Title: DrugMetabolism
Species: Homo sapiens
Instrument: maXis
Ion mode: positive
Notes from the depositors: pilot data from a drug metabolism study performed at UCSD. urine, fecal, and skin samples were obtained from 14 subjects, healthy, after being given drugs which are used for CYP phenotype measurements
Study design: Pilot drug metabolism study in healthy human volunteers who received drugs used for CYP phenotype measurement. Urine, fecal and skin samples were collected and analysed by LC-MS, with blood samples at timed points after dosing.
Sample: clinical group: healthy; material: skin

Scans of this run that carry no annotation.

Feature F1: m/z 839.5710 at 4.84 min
(839.5699, 100%); (837.5492, 3%); (836.6195, 1%); (835.6139, 1%)

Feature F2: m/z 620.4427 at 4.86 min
(620.4423, 100%); (618.4264, 3%); (617.4256, 4%); (540.0059, 4%)

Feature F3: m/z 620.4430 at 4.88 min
(620.4426, 100%); (540.0047, 2%)

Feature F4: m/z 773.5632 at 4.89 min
(773.5625, 100%); (591.3562, 10%); (441.2712, 3%); (397.2431, 4%); (353.2167, 4%); (316.2905, 3%)
(315.2870, 13%); (309.1893, 4%); (283.1743, 3%); (272.2673, 3%); (271.2628, 11%); (265.1651, 8%)
(227.2350, 5%); (221.1373, 15%); (183.2088, 11%); (178.1112, 3%); (177.1091, 28%); (175.0913, 3%)
(161.1149, 3%); (134.0836, 3%); (133.0815, 43%); (131.0643, 3%); (127.1435, 3%); (117.0865, 5%)
(113.1276, 3%); (99.1104, 3%); (89.0535, 19%); (87.0383, 3%)

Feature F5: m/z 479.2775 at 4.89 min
(479.2740, 54%); (476.3114, 4%); (465.3809, 9%); (443.3904, 4%); (423.2147, 22%); (421.3529, 4%)
(405.2030, 28%); (350.1457, 10%); (349.1401, 60%); (293.0763, 23%); (276.0677, 5%); (275.0661, 18%)
(249.1245, 8%); (237.0123, 18%); (220.0051, 7%); (219.0031, 100%); (200.9928, 5%); (193.0599, 19%)
(191.0060, 7%); (136.9954, 31%); (133.0814, 6%)

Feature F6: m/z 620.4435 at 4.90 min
(620.4429, 31%); (619.4398, 100%)

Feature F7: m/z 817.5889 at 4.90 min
(817.5889, 100%); (635.3885, 7%); (529.3179, 4%); (441.2670, 5%); (397.2418, 4%); (353.2119, 5%)
(316.2920, 6%); (315.2899, 17%); (309.1909, 6%); (271.2615, 14%); (265.1631, 9%); (227.2347, 7%)
(223.1488, 4%); (221.1348, 12%); (183.2080, 12%); (178.1130, 4%); (177.1087, 39%); (175.0921, 6%)
(161.1133, 6%); (133.0819, 66%); (131.0653, 4%); (127.1446, 4%); (117.0869, 15%); (113.1268, 5%)
(99.1090, 4%); (89.0531, 25%); (87.0374, 5%); (85.0953, 5%)

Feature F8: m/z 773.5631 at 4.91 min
(773.5626, 100%); (591.3604, 10%); (441.2688, 4%); (397.2439, 5%); (353.2166, 5%); (327.2009, 4%)
(316.2940, 3%); (315.2889, 12%); (309.1908, 8%); (271.2624, 16%); (265.1622, 7%); (227.2339, 6%)
(221.1363, 16%); (183.2076, 9%); (178.1117, 4%); (177.1093, 36%); (175.0931, 4%); (161.1140, 5%)
(134.0855, 3%); (133.0817, 47%); (131.0644, 4%); (127.1427, 3%); (117.0853, 6%); (113.1273, 5%)
(99.1109, 3%); (89.0535, 26%); (87.0373, 3%); (85.0949, 4%)

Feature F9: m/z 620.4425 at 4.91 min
(620.4425, 100%); (540.0038, 2%)

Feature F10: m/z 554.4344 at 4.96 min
(554.4362, 35%); (372.2295, 9%); (371.2271, 41%); (327.2026, 6%); (315.2891, 15%); (283.1741, 8%)
(271.2613, 17%); (265.1628, 7%); (227.2351, 8%); (221.1351, 15%); (183.2083, 17%); (178.1124, 7%)
(177.1091, 56%); (141.1603, 5%); (134.0861, 5%); (133.0815, 100%); (131.0659, 4%); (127.1435, 8%)
(117.0854, 9%); (113.1275, 11%); (99.1115, 10%); (89.0539, 59%); (85.0944, 12%)

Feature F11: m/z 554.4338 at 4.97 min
(554.4354, 33%); (372.2297, 9%); (371.2268, 47%); (327.2016, 7%); (316.2928, 4%); (315.2882, 17%)
(283.1737, 7%); (271.2618, 19%); (265.1630, 8%); (227.2362, 9%); (221.1355, 18%); (183.2076, 21%)
(178.1128, 6%); (177.1092, 53%); (134.0850, 8%); (133.0815, 100%); (127.1434, 10%); (117.0850, 6%)
(113.1273, 11%); (99.1110, 8%); (90.0569, 4%); (89.0534, 65%); (85.0948, 13%)

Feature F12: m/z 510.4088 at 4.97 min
(510.4080, 23%); (328.2035, 10%); (327.2004, 49%); (315.2887, 10%); (283.1750, 8%); (271.2614, 13%)
(239.1487, 6%); (227.2357, 8%); (221.1356, 12%); (183.2074, 16%); (178.1133, 5%); (177.1086, 48%)
(134.0865, 7%); (133.0816, 100%); (127.1440, 7%); (113.1278, 11%); (99.1110, 8%); (89.0536, 66%)
(85.0945, 15%)

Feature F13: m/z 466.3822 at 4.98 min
(466.3823, 36%); (315.2870, 8%); (284.1787, 13%); (283.1744, 85%); (271.2609, 11%); (239.1460, 7%)
(227.2342, 9%); (221.1354, 8%); (195.1205, 7%); (183.2081, 19%); (178.1117, 5%); (177.1095, 51%)
(134.0843, 8%); (133.0813, 100%); (127.1439, 9%); (113.1273, 12%); (99.1111, 11%); (90.0571, 6%)
(89.0536, 77%); (85.0946, 19%)

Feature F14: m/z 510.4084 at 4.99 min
(510.4089, 27%); (421.3500, 4%); (328.2046, 9%); (327.2003, 50%); (315.2887, 10%); (283.1742, 9%)
(271.2617, 13%); (239.1471, 6%); (227.2348, 8%); (221.1366, 16%); (183.2082, 23%); (177.1089, 49%)
(141.1601, 4%); (134.0852, 8%); (133.0818, 100%); (127.1437, 8%); (117.0870, 5%); (113.1270, 10%)
(111.1123, 4%); (99.1109, 9%); (89.0535, 66%); (85.0951, 16%)

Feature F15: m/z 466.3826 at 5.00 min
(466.3817, 33%); (315.2919, 7%); (284.1763, 15%); (283.1736, 85%); (271.2621, 12%); (239.1476, 11%)
(227.2346, 5%); (221.1362, 7%); (195.1204, 6%); (183.2077, 20%); (178.1116, 6%); (177.1089, 50%)
(134.0850, 8%); (133.0814, 100%); (127.1434, 10%); (117.0860, 4%); (113.1271, 12%); (99.1105, 11%)
(90.0572, 5%); (89.0534, 74%); (85.0956, 19%)

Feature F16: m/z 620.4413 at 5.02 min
(620.4428, 32%); (619.4393, 100%)

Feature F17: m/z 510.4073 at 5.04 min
(510.4079, 22%); (328.2051, 7%); (327.2005, 66%); (315.2868, 10%); (283.1740, 9%); (271.2614, 11%)
(239.1474, 4%); (227.2345, 6%); (221.1362, 13%); (183.2084, 22%); (177.1088, 51%); (134.0846, 7%)
(133.0815, 100%); (127.1423, 6%); (117.0861, 4%); (113.1270, 9%); (99.1101, 9%); (89.0537, 71%)
(85.0948, 13%)

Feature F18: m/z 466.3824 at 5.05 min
(466.3823, 28%); (315.2888, 5%); (284.1798, 12%); (283.1738, 80%); (271.2620, 12%); (239.1450, 7%)
(227.2347, 7%); (221.1384, 9%); (195.1207, 8%); (183.2078, 19%); (178.1143, 5%); (177.1091, 46%)
(134.0863, 9%); (133.0813, 100%); (127.1437, 6%); (113.1275, 6%); (99.1111, 9%); (90.0577, 6%)
(89.0537, 80%); (85.0947, 12%)

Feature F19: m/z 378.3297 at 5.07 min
(378.3287, 16%); (196.1239, 10%); (195.1194, 100%); (183.2088, 5%); (177.1093, 16%); (151.0923, 9%)
(133.0814, 55%); (127.1429, 6%); (113.1275, 5%); (107.0650, 7%); (99.1116, 4%); (89.0537, 46%)
(85.0945, 8%)

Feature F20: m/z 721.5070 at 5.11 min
(721.5073, 100%); (719.4440, 1%); (718.4500, 1%); (133.0801, 1%)

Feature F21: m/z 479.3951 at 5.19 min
(479.3986, 73%); (477.3781, 10%); (459.3898, 15%); (442.3734, 10%); (441.3673, 18%); (423.3567, 12%)
(329.3014, 19%); (285.2729, 23%); (283.1736, 100%); (283.1354, 9%); (239.1440, 10%); (221.1345, 23%)
(219.0005, 9%); (215.1810, 10%); (207.1005, 14%); (197.2221, 23%); (195.1201, 11%); (177.1087, 66%)
(147.1130, 19%); (143.0989, 13%); (135.1115, 14%); (133.0806, 95%); (127.1455, 15%); (127.1082, 36%)
(113.1272, 25%); (89.0535, 87%); (85.0952, 14%); (81.0624, 9%)

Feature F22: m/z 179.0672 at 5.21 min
(179.0671, 16%); (161.0560, 100%); (133.0601, 11%)

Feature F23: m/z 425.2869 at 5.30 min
(425.2878, 100%); (350.2031, 1%); (311.1277, 1%); (265.2505, 1%); (259.2358, 1%); (237.0521, 1%)
(187.1452, 1%); (180.9883, 2%); (179.1375, 1%); (162.9759, 1%)

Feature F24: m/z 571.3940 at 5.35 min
(571.3917, 31%); (569.4619, 11%); (569.4012, 100%); (569.3393, 16%); (543.3539, 8%); (496.4163, 14%)
(445.2827, 15%); (387.2336, 14%); (365.1288, 8%); (337.1001, 8%); (311.1815, 7%); (293.2092, 7%)
(289.1971, 8%); (281.1340, 9%); (272.1748, 14%); (243.1538, 16%); (231.1612, 11%); (215.1437, 7%)
(214.1330, 18%); (185.1143, 77%); (176.1288, 7%); (175.1348, 10%); (173.1196, 9%); (156.0917, 12%)
(147.1133, 7%); (117.0853, 8%); (115.0710, 47%); (81.0264, 12%)

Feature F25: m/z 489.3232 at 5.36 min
(489.3218, 100%); (487.3622, 100%); (487.3034, 21%); (487.2369, 7%); (486.8153, 6%); (486.3525, 11%)
(473.3618, 5%); (457.3754, 5%); (399.3044, 4%); (339.2606, 6%); (283.2034, 5%); (281.8546, 5%)
(254.1449, 6%); (247.2016, 5%); (161.1295, 5%); (109.0958, 6%)

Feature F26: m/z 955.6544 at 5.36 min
(955.6541, 100%); (953.7285, 3%); (953.6533, 8%); (953.5564, 4%); (953.5176, 3%); (952.6616, 6%)
(952.5756, 5%); (951.6616, 15%); (801.7867, 2%); (731.0471, 2%); (713.4907, 1%); (686.2697, 1%)
(617.3085, 5%); (611.4243, 2%); (603.3000, 1%); (601.3204, 2%); (559.2838, 2%); (535.9333, 2%)
(497.3473, 3%); (471.3634, 2%); (457.3448, 2%); (389.1945, 2%); (309.1930, 2%); (269.0226, 1%)
(267.2250, 1%); (195.0568, 1%); (173.1282, 2%); (166.0966, 2%)

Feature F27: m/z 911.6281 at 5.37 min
(911.6257, 100%); (910.0445, 1%); (909.6265, 3%); (909.5721, 1%); (909.0454, 1%); (908.6445, 4%)
(907.6288, 4%); (907.5607, 4%); (892.7064, 1%); (890.6462, 1%); (672.1241, 1%); (601.3205, 1%)
(595.3750, 1%); (480.3449, 1%); (475.2618, 1%); (468.3665, 1%); (461.3123, 1%); (455.3333, 1%)
(449.3368, 1%); (365.1308, 1%); (315.2306, 1%); (277.2132, 1%); (245.1391, 1%); (243.1538, 1%)
(227.1289, 1%); (177.1095, 1%); (147.0984, 1%); (133.0831, 1%)

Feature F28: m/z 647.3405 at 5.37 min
(647.3406, 100%); (645.5112, 2%); (645.4560, 3%); (645.4174, 5%); (645.3022, 1%); (644.4629, 2%)
(643.4612, 1%); (629.4871, 1%); (543.3929, 2%); (528.4110, 1%); (527.3909, 4%); (516.2756, 1%)
(503.3165, 1%); (491.8089, 1%); (491.3473, 2%); (406.2598, 1%); (373.2336, 1%); (364.1433, 1%)
(351.2510, 1%); (338.0962, 1%); (337.1010, 12%); (315.2386, 1%); (211.1414, 1%); (171.1098, 1%)
(151.1434, 1%); (133.0861, 2%); (131.0816, 1%); (89.0533, 3%)

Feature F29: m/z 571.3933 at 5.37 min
(569.4077, 100%); (569.2970, 5%); (568.4166, 9%); (568.3853, 11%); (537.4150, 4%); (515.3733, 4%)
(496.4350, 4%); (435.3491, 4%); (387.2314, 6%); (337.1102, 9%); (301.1616, 6%); (262.2548, 5%)
(261.1115, 7%); (243.1565, 7%); (231.1614, 6%); (215.1424, 9%); (186.1238, 6%); (185.1140, 23%)
(175.1305, 7%); (156.0925, 8%); (133.0818, 5%); (115.0704, 19%); (81.0257, 4%)

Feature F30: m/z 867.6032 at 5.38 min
(867.6011, 100%); (865.5889, 1%); (865.5223, 1%); (865.4733, 1%); (864.6467, 2%); (864.5944, 2%)
(864.5334, 1%); (863.6386, 3%); (863.5797, 3%); (863.5161, 1%); (846.6202, 1%); (553.3259, 1%)
(552.3170, 2%); (551.3885, 1%); (551.3200, 9%); (205.0729, 1%); (169.1160, 1%)

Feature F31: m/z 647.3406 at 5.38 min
(647.3400, 100%); (645.4234, 4%); (645.3624, 1%); (644.8660, 1%); (644.4601, 2%); (644.3837, 1%)
(643.4249, 1%); (612.4161, 1%); (568.4528, 1%); (567.4362, 1%); (567.3829, 1%); (527.4083, 1%)
(505.3070, 1%); (373.2332, 1%); (371.2432, 1%); (338.0995, 1%); (337.1017, 10%); (277.1981, 1%)
(257.8281, 1%); (241.2548, 1%); (234.1592, 1%); (225.0945, 1%); (208.1305, 1%); (185.1287, 1%)
(165.0926, 1%); (147.0967, 1%); (133.0848, 1%); (89.0563, 1%)

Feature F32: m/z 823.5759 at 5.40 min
(823.5751, 100%); (821.5829, 1%); (821.5362, 1%); (820.9896, 1%); (820.5753, 2%); (820.4982, 1%)
(819.6096, 2%); (819.5020, 1%); (802.5966, 1%)

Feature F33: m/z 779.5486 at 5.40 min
(779.5510, 100%); (777.6124, 1%); (777.4900, 1%); (777.4243, 1%); (776.5621, 2%); (776.5187, 1%)
(776.4678, 2%); (775.5850, 1%); (775.4755, 2%); (133.0821, 1%)

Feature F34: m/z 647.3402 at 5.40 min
(647.3414, 100%); (645.4678, 4%); (645.4088, 2%); (644.4553, 3%); (644.3945, 1%); (644.3439, 1%)
(643.4247, 1%); (578.3472, 1%); (568.4432, 1%); (567.4531, 5%); (527.3890, 3%); (513.7867, 1%)
(503.2978, 1%); (395.3149, 1%); (371.2322, 1%); (368.2720, 1%); (352.2599, 1%); (337.1018, 10%)
(301.2428, 1%); (285.2802, 1%); (243.2162, 1%); (237.0620, 1%); (214.0854, 1%); (177.1063, 3%)
(175.1318, 2%); (133.0791, 2%); (108.0811, 1%); (89.0535, 2%)

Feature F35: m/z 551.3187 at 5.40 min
(551.3196, 100%); (549.4585, 2%); (549.3575, 5%); (549.3069, 22%); (548.3608, 6%); (495.2506, 2%)
(493.2451, 2%); (478.2530, 2%); (477.2502, 4%); (449.2439, 5%); (421.3359, 2%); (400.0770, 2%)
(377.3201, 2%); (376.2511, 2%); (303.3002, 2%); (279.2323, 2%); (269.1387, 2%); (223.1482, 2%)
(216.1275, 2%); (208.1861, 2%); (149.1289, 2%); (141.0900, 2%); (137.0403, 2%); (133.0891, 2%)
(124.9814, 2%); (99.1141, 2%); (89.0547, 6%); (85.0948, 2%)

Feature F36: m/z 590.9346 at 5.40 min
(589.4257, 45%); (589.3710, 21%); (588.4141, 5%); (465.3373, 5%); (429.3743, 13%); (411.3725, 6%)
(367.2664, 8%); (291.2175, 22%); (262.1950, 23%); (234.1770, 9%); (233.1742, 53%); (231.1582, 5%)
(224.1693, 5%); (215.1236, 6%); (204.1521, 38%); (195.1443, 11%); (176.1337, 14%); (175.1301, 100%)
(166.1222, 7%); (157.1193, 9%); (137.1028, 39%); (118.0903, 14%); (117.0859, 96%); (115.0700, 7%)
(108.0804, 52%); (101.0895, 13%); (99.0742, 6%); (89.0517, 7%)

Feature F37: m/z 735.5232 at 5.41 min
(735.5227, 100%); (733.5290, 1%); (733.4843, 1%); (733.4280, 1%); (732.5461, 1%); (732.5168, 1%)
(615.4615, 1%)

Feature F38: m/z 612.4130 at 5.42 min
(612.4133, 100%); (610.9056, 1%); (610.4171, 4%); (610.3634, 2%); (609.9290, 2%); (609.8923, 1%)
(609.8380, 1%); (609.4670, 3%); (609.4263, 2%); (609.3936, 3%); (609.3452, 3%); (608.8709, 3%)
(601.4257, 1%); (595.4335, 1%); (593.3477, 1%); (591.4669, 1%); (533.3253, 1%); (299.2525, 1%)
(284.2638, 2%); (283.2603, 9%); (233.1766, 1%); (221.1427, 1%); (215.1409, 2%); (186.1156, 2%)
(175.1306, 3%); (157.0989, 2%); (115.0696, 3%); (108.0842, 2%)

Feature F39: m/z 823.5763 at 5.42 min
(823.5775, 100%); (821.5552, 4%); (821.4860, 3%); (820.5707, 11%); (819.9902, 2%); (819.5828, 14%)
(819.4980, 5%); (819.4426, 2%); (804.5743, 2%); (735.5197, 2%); (722.5081, 3%); (703.4991, 2%)
(685.3821, 2%); (530.3692, 2%); (461.3042, 2%); (399.3110, 2%); (397.0350, 2%); (365.1367, 3%)
(338.1105, 2%); (309.2748, 3%); (303.2287, 2%); (293.2096, 2%); (263.1891, 2%); (184.0677, 3%)
(177.1071, 2%); (161.1109, 2%); (133.0784, 3%); (124.9952, 2%)

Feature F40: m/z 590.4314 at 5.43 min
(590.4321, 9%); (588.4145, 52%); (587.4116, 100%); (541.3918, 4%); (425.3101, 6%); (367.2723, 7%)
(349.2577, 7%); (291.2200, 7%); (233.1718, 33%); (231.1505, 4%); (204.1514, 35%); (195.1488, 6%)
(176.1310, 6%); (175.1301, 58%); (166.1252, 25%); (157.1185, 6%); (146.1071, 8%); (137.1020, 35%)
(118.0898, 5%); (117.0857, 69%); (115.0689, 8%); (108.0798, 41%); (101.0902, 9%); (99.0730, 14%)
(87.0367, 12%)

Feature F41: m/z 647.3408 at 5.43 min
(647.3409, 100%); (645.4584, 2%); (645.3954, 2%); (644.5263, 1%); (644.4616, 2%); (644.3585, 1%)
(643.8423, 1%); (643.4338, 1%); (568.4448, 1%); (567.4438, 3%); (567.4049, 1%); (528.3957, 1%)
(527.3888, 4%); (338.1064, 1%); (337.1017, 4%); (177.1065, 1%); (133.0798, 1%); (87.0375, 1%)
(85.0951, 1%)

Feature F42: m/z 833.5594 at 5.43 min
(833.5591, 100%); (831.9830, 2%); (831.5646, 4%); (831.4697, 2%); (830.5891, 2%); (830.5433, 4%)
(829.6126, 3%); (829.5758, 2%); (829.5316, 2%); (820.5401, 1%); (775.5170, 1%); (755.4448, 1%)
(633.9165, 1%); (571.4658, 1%); (519.3777, 1%); (516.3771, 2%); (495.3198, 1%); (419.2325, 1%)
(393.1617, 1%); (390.2043, 1%); (365.1366, 1%); (336.6785, 1%); (310.2807, 1%); (293.2072, 1%)
(197.1374, 1%); (191.0644, 1%); (184.0726, 2%); (133.0803, 2%)

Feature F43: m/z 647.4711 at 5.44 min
(647.4704, 100%); (645.4314, 1%); (645.3876, 1%); (644.4659, 1%); (568.4428, 1%); (567.4428, 1%)
(527.3920, 1%); (337.1023, 4%); (177.1109, 1%); (133.0827, 1%)

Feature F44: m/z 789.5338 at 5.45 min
(789.5339, 100%); (787.9573, 1%); (787.5761, 7%); (787.4894, 2%); (786.5773, 1%); (786.5216, 2%)
(785.5610, 1%); (785.5164, 1%); (769.5744, 1%); (732.5203, 1%); (731.5140, 3%); (713.5019, 1%)
(712.4288, 1%); (675.4561, 1%); (657.4365, 1%); (501.3738, 1%); (475.3456, 1%); (475.2945, 1%)
(419.2266, 1%); (363.1718, 1%); (347.2415, 1%); (337.1083, 1%); (310.2827, 1%); (309.2830, 1%)
(177.1077, 1%); (133.0789, 1%); (89.0525, 1%); (85.0938, 1%)

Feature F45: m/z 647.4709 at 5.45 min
(647.4713, 100%); (645.4601, 1%); (644.4536, 1%); (568.4472, 1%); (567.4460, 1%); (338.1107, 1%)
(337.1045, 3%); (177.1080, 1%)

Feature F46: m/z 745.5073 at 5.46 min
(745.5063, 100%); (743.4831, 1%); (742.5605, 1%); (742.5236, 1%); (741.5631, 1%); (310.2798, 1%)
(169.0230, 1%); (133.0810, 1%); (89.0541, 1%)

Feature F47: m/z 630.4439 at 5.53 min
(628.4540, 11%); (627.4420, 17%); (627.3991, 9%); (622.4254, 9%); (621.4201, 11%); (619.3939, 13%)
(563.3815, 21%); (505.3324, 13%); (447.2947, 25%); (389.2503, 11%); (331.2075, 14%); (313.2004, 15%)
(302.7094, 15%); (302.2065, 15%); (291.2173, 12%); (273.1846, 28%); (267.0158, 9%); (255.1557, 9%)
(244.1637, 37%); (233.1727, 40%); (215.1422, 44%); (187.1268, 8%); (186.1212, 100%); (175.1277, 32%)
(157.0977, 26%); (117.0856, 79%); (101.0896, 8%); (99.0731, 19%)

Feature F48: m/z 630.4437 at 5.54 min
(630.4484, 11%); (628.4546, 8%); (627.4528, 15%); (622.4182, 14%); (621.4156, 15%); (563.3777, 12%)
(505.3348, 23%); (447.2879, 17%); (425.3732, 14%); (390.2547, 9%); (389.2516, 19%); (325.2012, 8%)
(313.1971, 8%); (302.2088, 11%); (291.2209, 14%); (273.1851, 37%); (244.1641, 47%); (235.1614, 9%)
(233.1729, 38%); (215.1427, 76%); (186.1220, 100%); (175.1290, 54%); (157.1008, 40%); (117.0855, 79%)
(115.0709, 11%); (101.0898, 10%); (99.0743, 18%); (81.0235, 22%)

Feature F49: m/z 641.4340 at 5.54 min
(641.4353, 100%); (639.8824, 2%); (639.4528, 4%); (639.3944, 3%); (638.9501, 2%); (638.4124, 1%)
(625.4589, 1%); (621.4206, 1%); (503.2917, 1%); (487.3262, 1%); (467.3844, 1%); (447.2941, 1%)
(338.1060, 1%); (337.1028, 5%); (331.2041, 1%); (327.1975, 1%); (326.2046, 1%); (325.1958, 6%)
(313.1914, 1%); (297.2702, 1%); (244.1655, 3%); (186.1180, 2%); (175.1276, 1%); (171.0990, 1%)
(157.0966, 1%); (133.0811, 1%); (117.0877, 1%); (103.0745, 1%)

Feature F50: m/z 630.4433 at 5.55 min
(628.4622, 9%); (627.4349, 15%); (622.4204, 9%); (621.4174, 19%); (563.3753, 12%); (505.3340, 23%)
(503.3177, 10%); (447.2956, 21%); (425.3446, 10%); (390.2524, 9%); (389.2529, 18%); (302.7070, 9%)
(302.2043, 16%); (273.1892, 28%); (244.1649, 46%); (234.1755, 11%); (233.1744, 27%); (215.1431, 70%)
(206.1370, 12%); (186.1218, 100%); (185.1130, 14%); (175.1303, 37%); (157.1186, 10%); (157.0993, 32%)
(117.0865, 69%); (115.0706, 19%); (99.0753, 20%); (81.0238, 27%)

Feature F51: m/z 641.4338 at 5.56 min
(641.4344, 100%); (639.9111, 1%); (639.4615, 3%); (639.4148, 3%); (639.3553, 2%); (638.3853, 1%)
(637.3475, 1%); (559.4206, 1%); (503.2881, 1%); (487.3287, 1%); (460.2742, 1%); (447.2825, 1%)
(338.1048, 2%); (337.1026, 3%); (331.2245, 2%); (326.2035, 1%); (325.1963, 7%); (244.1418, 2%)
(186.1196, 1%); (175.1277, 2%); (169.0211, 1%); (157.1180, 1%); (157.1015, 1%); (149.0542, 1%)
(133.0817, 2%); (117.0867, 1%); (89.0560, 1%); (85.0946, 1%)
